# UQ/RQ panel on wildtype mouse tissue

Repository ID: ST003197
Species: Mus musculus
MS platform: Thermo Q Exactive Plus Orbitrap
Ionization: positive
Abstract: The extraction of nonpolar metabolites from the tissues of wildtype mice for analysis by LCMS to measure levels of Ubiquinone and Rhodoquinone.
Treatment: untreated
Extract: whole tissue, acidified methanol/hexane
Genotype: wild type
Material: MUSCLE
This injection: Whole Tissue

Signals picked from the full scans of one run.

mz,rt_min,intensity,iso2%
636.642,4.84,2.0e4,-
704.515,4.84,1.9e4,-
710.503,4.85,3.3e4,-
821.602,4.85,2.8e4,-
875.787,4.85,2.3e4,-
726.592,4.85,2.3e4,-
781.611,4.85,2.2e4,-
743.569,4.85,2.1e4,-
852.734,4.85,1.9e4,-
759.578,4.86,4.5e4,-
945.720,4.86,4.5e4,-
769.599,4.86,4.3e4,-
847.625,4.86,4.3e4,-
811.579,4.86,4.2e4,-
786.583,4.86,3.4e4,-
948.685,4.86,3.2e4,-
796.673,4.86,3.2e4,-
800.571,4.86,3.2e4,-
691.498,4.86,3.2e4,-
721.491,4.86,3.1e4,-
965.700,4.86,3.1e4,-
771.617,4.86,3.0e4,-
972.755,4.86,2.9e4,-
768.624,4.86,2.8e4,-
849.584,4.86,2.7e4,-
824.687,4.86,2.7e4,-
716.550,4.86,2.6e4,-
816.660,4.86,2.6e4,-
838.598,4.86,2.4e4,-
715.450,4.86,2.2e4,-
643.452,4.86,1.9e4,-
851.582,4.87,3.0e4,-
800.582,4.87,2.7e4,-
975.772,4.87,2.6e4,-
605.537,4.88,3.0e4,-
762.688,4.88,2.4e4,-
629.597,4.89,3.1e4,-
607.527,4.91,4.5e4,-
635.413,4.91,3.4e4,-
957.705,4.91,2.8e4,-
689.485,4.91,2.8e4,-
825.593,4.91,2.8e4,-
971.741,4.91,2.6e4,-
667.399,4.91,2.4e4,-
665.569,4.91,2.2e4,-
651.457,4.91,2.2e4,-
784.647,4.91,2.1e4,-
686.637,4.92,2.3e4,-
699.408,4.93,2.6e4,-
890.653,4.94,4.3e4,-
758.451,4.94,3.5e4,-
783.612,4.95,3.5e4,-
807.561,4.95,2.5e4,-
809.561,4.96,2.7e4,-
701.514,4.96,1.9e4,-
877.765,4.97,2.1e4,-
888.744,4.98,4.8e4,-
827.599,4.98,4.5e4,-
840.695,4.98,4.4e4,-
731.405,4.98,3.8e4,-
930.690,4.98,3.5e4,-
635.436,4.98,3.0e4,-
963.730,4.98,3.0e4,-
661.442,4.98,2.8e4,-
608.596,4.98,2.8e4,-
710.498,4.98,2.6e4,-
769.611,4.98,2.6e4,-
775.446,4.98,2.5e4,-
862.748,4.98,2.3e4,-
768.614,4.98,2.2e4,-
618.419,4.98,2.1e4,-
806.575,4.98,2.0e4,-
813.609,4.99,4.7e4,-
655.382,4.99,4.6e4,-
833.438,4.99,4.4e4,-
874.803,4.99,4.2e4,-
793.546,4.99,4.0e4,-
758.596,4.99,3.5e4,-
786.595,4.99,3.3e4,-
853.588,4.99,3.1e4,-
846.624,4.99,2.8e4,-
836.565,4.99,2.8e4,-
971.742,4.99,2.7e4,-
618.613,4.99,2.5e4,-
784.624,4.99,2.5e4,-
729.531,4.99,2.5e4,-
878.766,4.99,2.4e4,-
805.586,4.99,2.2e4,-
743.437,4.99,2.2e4,-
664.659,4.99,1.9e4,-
621.543,5.00,4.2e4,-
880.623,5.00,3.4e4,-
789.618,5.00,2.7e4,-
828.622,5.00,2.6e4,-
767.519,5.00,2.3e4,-
970.738,5.00,2.3e4,-
745.595,5.00,2.3e4,-
771.624,5.01,4.8e4,-
631.623,5.01,4.6e4,-
639.664,5.01,3.7e4,-
876.786,5.01,2.6e4,-
727.580,5.01,2.1e4,-
761.578,5.02,3.4e4,-
674.629,5.02,3.2e4,-
652.641,5.03,4.7e4,15
792.687,5.03,2.9e4,-
672.532,5.03,2.8e4,-
766.652,5.03,2.7e4,-
777.568,5.03,2.1e4,-
762.567,5.03,2.0e4,-
814.639,5.04,4.8e4,-
675.491,5.04,4.4e4,-
851.598,5.04,3.4e4,-
900.685,5.04,3.1e4,-
818.475,5.04,3.0e4,-
812.647,5.04,3.0e4,-
844.724,5.04,2.9e4,-
772.631,5.04,2.8e4,-
821.598,5.04,2.8e4,-
660.512,5.04,2.6e4,-
853.719,5.04,2.6e4,-
830.621,5.04,2.4e4,-
721.484,5.04,2.2e4,-
633.431,5.04,2.1e4,-
790.567,5.04,2.1e4,-
651.448,5.04,2.0e4,-
711.437,5.04,2.0e4,-
969.722,5.05,4.0e4,-
836.576,5.05,3.5e4,-
963.721,5.05,3.3e4,-
880.634,5.05,3.0e4,-
843.596,5.05,2.7e4,-
854.725,5.05,2.3e4,-
658.507,5.06,3.8e4,-
793.560,5.06,3.5e4,-
758.474,5.06,3.1e4,-
658.514,5.07,3.9e4,-
980.280,5.07,3.3e4,-
879.741,5.07,3.0e4,-
836.741,5.07,1.9e4,-
688.526,5.08,2.9e4,-
744.577,5.08,2.2e4,-
903.643,5.09,4.8e4,-
731.409,5.09,4.5e4,-
942.739,5.09,4.5e4,-
616.625,5.09,4.0e4,-
753.500,5.09,3.8e4,-
683.444,5.09,3.5e4,-
789.601,5.09,3.3e4,-
948.683,5.09,3.1e4,-
975.727,5.09,2.9e4,-
786.608,5.09,2.9e4,-
877.615,5.09,2.8e4,-
769.599,5.09,2.8e4,-
818.598,5.09,2.6e4,-
676.502,5.09,2.4e4,-
699.509,5.09,2.2e4,-
602.594,5.09,2.1e4,-
659.531,5.10,4.6e4,-
622.620,5.10,3.0e4,-
783.587,5.10,3.0e4,-
750.513,5.10,2.6e4,-
629.606,5.10,2.5e4,-
662.446,5.10,2.5e4,-
703.524,5.10,2.3e4,-
667.397,5.10,2.1e4,-
617.496,5.10,2.0e4,-
774.434,5.13,4.0e4,-
955.723,5.13,3.1e4,-
635.436,5.13,2.9e4,-
716.553,5.13,2.7e4,-
704.520,5.13,2.4e4,-
707.482,5.13,2.4e4,-
879.754,5.15,2.9e4,-
793.551,5.15,2.8e4,-
723.501,5.15,2.7e4,-
962.731,5.15,2.4e4,-
798.679,5.15,2.2e4,-
651.456,5.15,2.0e4,-
853.722,5.16,3.1e4,-
614.487,5.16,2.4e4,-
650.447,5.17,2.0e4,-
829.614,5.18,4.3e4,-
818.450,5.18,3.6e4,-
721.495,5.18,2.6e4,-
970.746,5.18,2.5e4,-
751.498,5.18,2.5e4,-
965.716,5.18,2.5e4,-
967.676,5.19,2.8e4,-
672.516,5.19,2.7e4,-
849.602,5.19,2.1e4,-
642.508,5.19,2.0e4,-
824.674,5.20,2.6e4,-
737.520,5.20,2.4e4,-
982.280,5.21,2.8e4,-
771.629,5.21,2.6e4,-
956.752,5.22,1.9e4,-
790.585,5.22,1.9e4,-
786.584,5.24,3.0e4,-
614.483,5.24,2.1e4,-
944.734,5.25,4.8e4,-
836.571,5.25,3.5e4,-
748.542,5.25,2.6e4,-
771.607,5.25,2.4e4,-
602.519,5.25,2.2e4,-
744.574,5.25,2.2e4,-
789.604,5.25,2.1e4,-
804.608,5.25,2.1e4,-
977.696,5.25,1.9e4,-
644.616,5.26,2.3e4,-
636.639,5.27,3.3e4,-
733.553,5.27,2.6e4,-
877.620,5.27,2.2e4,-
637.633,5.27,2.0e4,-
950.679,5.28,4.7e4,-
827.590,5.28,3.8e4,-
683.447,5.28,3.6e4,-
817.610,5.28,3.6e4,-
635.436,5.28,3.4e4,-
900.781,5.28,2.8e4,-
831.621,5.28,2.8e4,-
637.396,5.28,2.5e4,-
973.730,5.28,2.5e4,-
653.483,5.28,2.4e4,-
765.517,5.28,2.2e4,-
617.494,5.28,2.2e4,-
744.583,5.28,2.1e4,-
717.550,5.28,1.9e4,-
614.489,5.29,2.1e4,-
879.750,5.30,3.7e4,-
797.564,5.30,3.5e4,-
629.618,5.30,3.1e4,-
783.611,5.30,2.6e4,-
876.798,5.30,2.5e4,-
960.720,5.30,2.4e4,-
877.754,5.30,2.2e4,-
609.355,5.30,2.2e4,-
826.588,5.30,2.1e4,-
605.526,5.30,2.0e4,-
875.782,5.30,2.0e4,-
864.767,5.31,3.2e4,-
879.625,5.32,4.4e4,-
837.582,5.32,3.2e4,-
661.457,5.32,2.8e4,-
721.483,5.32,2.6e4,-
944.721,5.34,4.6e4,-
757.598,5.34,4.6e4,-
776.571,5.34,4.6e4,-
679.472,5.34,4.2e4,-
802.608,5.34,4.0e4,-
788.610,5.34,3.9e4,-
797.649,5.34,3.7e4,-
825.595,5.34,3.7e4,-
683.430,5.34,3.6e4,-
800.574,5.34,3.6e4,-
798.670,5.34,3.5e4,-
900.687,5.34,3.4e4,-
786.596,5.34,3.3e4,-
792.547,5.34,3.2e4,-
627.383,5.34,3.1e4,-
853.610,5.34,3.1e4,-
748.536,5.34,2.8e4,-
650.436,5.34,2.7e4,-
964.718,5.34,2.7e4,-
848.626,5.34,2.7e4,-
662.451,5.34,2.7e4,-
975.735,5.34,2.7e4,-
691.495,5.34,2.6e4,-
622.445,5.34,2.6e4,-
860.713,5.34,2.5e4,-
784.604,5.34,2.4e4,-
990.727,5.34,2.3e4,-
716.562,5.34,2.3e4,-
637.390,5.34,2.2e4,-
804.591,5.34,2.1e4,-
711.423,5.34,2.1e4,-
668.620,5.34,2.1e4,-
602.519,5.34,2.0e4,-
742.577,5.34,2.0e4,-
618.426,5.34,2.0e4,-
969.729,5.35,3.4e4,-
761.585,5.35,2.8e4,-
838.611,5.36,2.7e4,-
666.681,5.36,2.4e4,-
811.590,5.38,4.2e4,-
890.786,5.38,3.9e4,-
844.730,5.38,2.7e4,-
723.493,5.38,2.5e4,-
622.433,5.38,2.1e4,-
633.440,5.38,2.0e4,-
942.738,5.39,4.6e4,-
902.682,5.39,4.3e4,-
961.717,5.39,3.9e4,91
946.722,5.39,3.9e4,-
787.598,5.39,3.8e4,-
820.600,5.39,3.6e4,-
797.550,5.39,3.3e4,-
771.625,5.39,3.3e4,-
730.553,5.39,3.1e4,-
860.698,5.39,3.1e4,-
674.499,5.39,3.1e4,-
948.687,5.39,3.1e4,-
769.600,5.39,3.0e4,-
755.563,5.39,2.9e4,-
729.532,5.39,2.9e4,-
749.533,5.39,2.8e4,-
812.633,5.39,2.7e4,-
646.457,5.39,2.7e4,-
705.510,5.39,2.5e4,-
830.629,5.39,2.5e4,-
781.615,5.39,2.3e4,-
862.614,5.39,2.2e4,-
601.611,5.39,2.2e4,-
979.704,5.39,2.1e4,-
768.606,5.39,1.9e4,-
862.767,5.40,4.4e4,-
629.473,5.40,4.2e4,-
890.634,5.40,3.2e4,-
973.739,5.40,3.0e4,-
777.573,5.40,2.9e4,-
629.607,5.40,2.3e4,-
651.448,5.40,2.3e4,-
838.626,5.40,2.2e4,-
750.520,5.40,2.2e4,-
930.682,5.42,3.8e4,-
837.579,5.42,3.3e4,-
631.478,5.42,3.2e4,-
753.498,5.42,3.0e4,-
989.699,5.42,2.6e4,-
900.777,5.42,2.5e4,-
737.550,5.45,4.1e4,-
735.504,5.45,2.1e4,-
762.568,5.45,2.0e4,-
802.613,5.47,3.8e4,-
818.475,5.47,3.5e4,-
946.734,5.47,3.4e4,-
666.462,5.47,2.3e4,-
600.612,5.48,4.5e4,-
942.716,5.48,3.7e4,-
900.665,5.48,3.2e4,-
726.458,5.48,3.0e4,-
862.773,5.48,3.0e4,-
634.645,5.48,2.9e4,-
977.709,5.48,2.8e4,-
962.723,5.48,2.5e4,-
629.619,5.48,2.5e4,-
605.535,5.48,2.3e4,-
650.438,5.48,2.3e4,-
830.613,5.48,2.1e4,-
691.482,5.48,2.0e4,-
774.434,5.49,4.7e4,-
658.510,5.49,4.4e4,-
950.699,5.49,4.0e4,-
757.600,5.49,3.7e4,-
815.660,5.49,3.5e4,-
648.478,5.49,3.5e4,-
761.574,5.49,3.2e4,-
851.579,5.49,2.8e4,-
877.623,5.49,2.4e4,-
993.687,5.49,2.3e4,-
877.750,5.49,2.0e4,-
856.652,5.50,3.8e4,-
971.749,5.50,2.9e4,-
694.470,5.50,2.1e4,-
785.589,5.51,4.8e4,-
683.445,5.51,3.6e4,-
792.567,5.51,2.6e4,-
827.601,5.53,4.6e4,-
864.627,5.53,4.2e4,-
959.714,5.53,4.1e4,-
837.601,5.53,4.0e4,-
769.606,5.53,3.9e4,-
688.528,5.53,3.8e4,-
825.572,5.53,3.7e4,-
880.635,5.53,3.5e4,-
963.728,5.53,3.5e4,-
758.472,5.53,3.4e4,-
956.733,5.53,3.3e4,-
809.560,5.53,3.2e4,-
969.719,5.53,3.1e4,-
828.617,5.53,3.0e4,-
904.655,5.53,3.0e4,-
832.639,5.53,2.9e4,-
721.486,5.53,2.9e4,-
733.553,5.53,2.6e4,-
968.687,5.53,2.6e4,-
821.603,5.53,2.6e4,-
600.471,5.53,2.5e4,-
875.631,5.53,2.5e4,-
662.447,5.53,2.5e4,-
676.499,5.53,2.4e4,-
723.479,5.53,2.4e4,-
704.514,5.53,2.4e4,-
637.389,5.53,2.4e4,-
606.409,5.53,2.1e4,-
876.792,5.53,2.1e4,-
608.578,5.53,2.1e4,-
852.739,5.53,2.0e4,-
731.422,5.54,2.6e4,-
762.562,5.54,2.4e4,-
